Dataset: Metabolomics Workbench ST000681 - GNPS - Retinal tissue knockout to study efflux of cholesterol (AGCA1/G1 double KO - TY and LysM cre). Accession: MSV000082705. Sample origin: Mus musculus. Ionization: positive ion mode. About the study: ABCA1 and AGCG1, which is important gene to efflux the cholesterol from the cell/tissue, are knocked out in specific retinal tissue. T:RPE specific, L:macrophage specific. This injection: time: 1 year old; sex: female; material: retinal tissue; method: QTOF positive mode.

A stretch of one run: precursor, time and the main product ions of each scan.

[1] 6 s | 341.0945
59.063:3;
149.023:82;
167.090:3;
169.062:3;
250.975:3;
335.125:100;
335.194:3;
335.215:3;
335.270:3;
341.090:28

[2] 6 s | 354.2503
59.050:27;
87.044:18;
149.024:23;
175.129:17;
309.226:14;
335.126:100;
337.221:61;
341.092:62;
341.167:11;
354.249:36

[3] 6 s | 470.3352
59.051:9;
175.132:30;
233.176:10;
309.229:30;
335.126:72;
337.220:100;
341.091:34;
354.252:74;
453.308:47;
470.333:92

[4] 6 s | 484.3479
101.059:12;
203.125:12;
335.120:30;
337.223:49;
341.099:12;
354.248:25;
453.307:31;
467.319:18;
470.338:100;
484.346:66

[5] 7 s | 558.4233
175.131:19;
335.129:15;
337.222:28;
453.309:27;
467.316:26;
470.335:74;
484.311:11;
484.343:65;
541.403:21;
558.421:100

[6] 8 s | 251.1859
59.050:35;
121.036:13;
149.024:100;
177.002:16;
177.049:20;
195.020:28;
205.087:19;
219.102:16;
219.174:52;
251.183:29

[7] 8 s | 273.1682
59.063:14;
149.021:40;
177.007:8;
177.054:13;
195.018:12;
205.084:10;
219.180:13;
251.154:9;
251.192:16;
273.166:100

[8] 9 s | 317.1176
149.023:100;
205.088:10;
209.084:3;
274.969:4;
279.146:9;
279.162:6;
292.981:5;
303.147:11;
309.234:3;
317.115:5

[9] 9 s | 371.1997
59.062:100;
149.023:74;
175.130:26;
293.001:17;
303.144:17;
309.229:94;
317.119:34;
317.160:22;
326.239:27;
326.263:15

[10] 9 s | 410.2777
132.138:33;
149.022:48;
175.129:22;
233.181:24;
292.978:25;
309.230:100;
317.111:19;
317.190:26;
371.211:33;
371.287:17

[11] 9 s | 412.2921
59.052:32;
149.023:20;
175.131:22;
203.130:26;
292.987:29;
309.232:100;
371.198:38;
395.273:38;
410.305:27;
412.288:86

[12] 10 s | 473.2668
175.132:29;
233.172:22;
309.228:56;
371.198:28;
395.259:19;
395.277:22;
412.288:36;
425.308:89;
442.341:100;
473.262:37

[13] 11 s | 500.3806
59.051:10;
149.022:93;
167.032:18;
175.132:18;
233.176:8;
279.163:12;
391.196:6;
391.286:46;
483.352:52;
500.380:100

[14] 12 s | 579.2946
175.131:2;
301.140:100;
391.282:4;
483.351:18;
500.379:32;
579.292:7

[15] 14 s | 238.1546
59.048:39;
84.077:20;
87.040:20;
154.089:13;
155.075:11;
180.095:16;
193.140:16;
196.100:21;
196.136:11;
221.130:100

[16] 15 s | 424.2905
101.061:7;
133.085:13;
159.066:5;
221.139:14;
221.155:6;
238.112:6;
238.152:27;
239.149:58;
407.336:24;
424.289:100

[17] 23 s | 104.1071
58.065:62;
59.072:8;
60.080:100

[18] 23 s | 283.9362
136.061:76;
152.056:31;
185.960:25;
201.933:100;
207.986:5;
207.996:5;
242.078:11;
268.103:42;
268.128:4;
283.938:14

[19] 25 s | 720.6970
136.940:30;
218.943:58;
234.917:56;
236.917:40;
292.875:83;
300.947:30;
316.922:91;
318.918:82;
498.899:98;
596.874:100

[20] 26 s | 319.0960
136.940:21;
138.938:45;
201.933:8;
218.943:8;
220.942:21;
236.917:9;
295.014:7;
302.945:3;
303.119:12;
319.096:100

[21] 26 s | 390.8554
112.896:23;
136.941:11;
138.938:13;
218.944:6;
220.941:13;
236.915:8;
292.876:42;
303.121:6;
318.919:10;
319.095:100

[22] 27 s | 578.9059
136.939:71;
218.943:59;
234.917:53;
294.875:35;
300.947:48;
316.920:100;
318.921:40;
392.906:42;
480.927:60;
578.900:67

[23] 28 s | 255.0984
121.103:6;
145.098:5;
169.138:8;
177.136:4;
181.089:4;
195.142:4;
245.072:8;
245.114:100;
245.171:13;
255.097:75

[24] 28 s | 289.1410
135.080:46;
147.065:14;
149.021:12;
150.025:16;
151.028:17;
245.112:30;
255.101:20;
281.077:11;
281.132:100;
289.141:96

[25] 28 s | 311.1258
135.079:8;
147.063:9;
209.116:22;
212.972:8;
237.112:13;
255.100:13;
281.128:57;
289.082:20;
289.139:75;
311.126:100

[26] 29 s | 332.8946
136.939:61;
218.942:13;
234.916:39;
281.120:2;
289.138:4;
311.126:14;
316.923:7;
317.057:3;
317.115:100;
332.895:7

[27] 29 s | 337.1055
59.062:13;
136.939:10;
138.937:17;
176.874:13;
234.916:50;
236.915:19;
317.116:100;
335.123:12;
335.164:18;
337.105:60

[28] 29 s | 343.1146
176.875:20;
234.916:43;
236.917:19;
245.115:15;
317.115:100;
333.153:15;
337.103:69;
337.143:65;
337.182:40;
343.116:67

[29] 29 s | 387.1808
105.070:100;
121.064:19;
234.915:9;
261.113:8;
317.113:21;
337.109:22;
337.180:9;
343.118:32;
343.155:22;
387.178:91

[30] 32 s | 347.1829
297.141:18;
310.238:18;
323.123:33;
323.161:23;
325.137:68;
325.174:20;
325.245:32;
327.119:70;
327.155:43;
347.183:100
